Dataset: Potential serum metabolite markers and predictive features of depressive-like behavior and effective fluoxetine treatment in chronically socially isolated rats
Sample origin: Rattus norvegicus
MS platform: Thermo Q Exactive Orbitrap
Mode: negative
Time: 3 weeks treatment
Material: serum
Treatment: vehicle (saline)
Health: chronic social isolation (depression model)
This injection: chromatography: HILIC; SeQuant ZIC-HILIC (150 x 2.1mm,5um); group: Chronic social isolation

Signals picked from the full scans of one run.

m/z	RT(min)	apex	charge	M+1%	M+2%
315.167	15.26	3.3e4	-	-	-
223.109	15.26	2.5e4	-	-	-
286.104	15.26	1.4e4	-	-	-
256.937	15.26	8.4e3	-	-	-
239.017	15.32	2.0e5	1	6	-
243.024	15.32	1.2e5	-	-	-
247.031	15.32	1.0e5	-	-	-
221.061	15.32	5.4e4	-	-	-
214.131	15.32	4.9e4	-	-	-
211.914	15.32	1.9e4	-	-	-
269.012	15.32	1.2e4	-	-	-
174.003	15.37	3.8e5	1	4	-
283.105	15.37	1.7e5	1	12	-
254.112	15.37	3.8e4	-	-	-
194.140	15.37	3.1e4	-	-	-
260.998	15.37	2.4e4	-	-	-
77.016	15.37	9.9e3	-	-	-
95.026	15.37	8.1e3	-	-	-
242.944	15.37	7.3e3	-	-	-
308.996	15.37	7.0e3	-	-	-
187.121	15.43	7.4e4	-	-	-
91.003	15.43	2.9e4	-	-	-
122.074	15.43	2.0e4	-	-	-
197.964	15.43	1.5e4	-	-	-
564.330	15.43	7.8e3	-	-	-
258.182	15.43	7.7e3	-	-	-
101.025	15.48	3.5e5	-	-	-
146.940	15.48	2.7e5	-	-	-
257.126	15.48	5.9e4	-	-	-
89.035	15.48	5.8e4	-	-	-
121.945	15.48	2.1e4	-	-	-
94.926	15.48	1.6e4	-	-	-
82.946	15.48	1.5e4	-	-	-
166.063	15.48	1.3e4	-	-	-
139.005	15.48	1.0e4	-	-	-
218.964	15.48	8.2e3	-	-	-
186.924	15.48	7.3e3	-	-	-
126.937	15.54	3.1e5	-	-	-
286.188	15.54	6.9e4	-	-	-
89.042	15.54	2.1e4	-	-	-
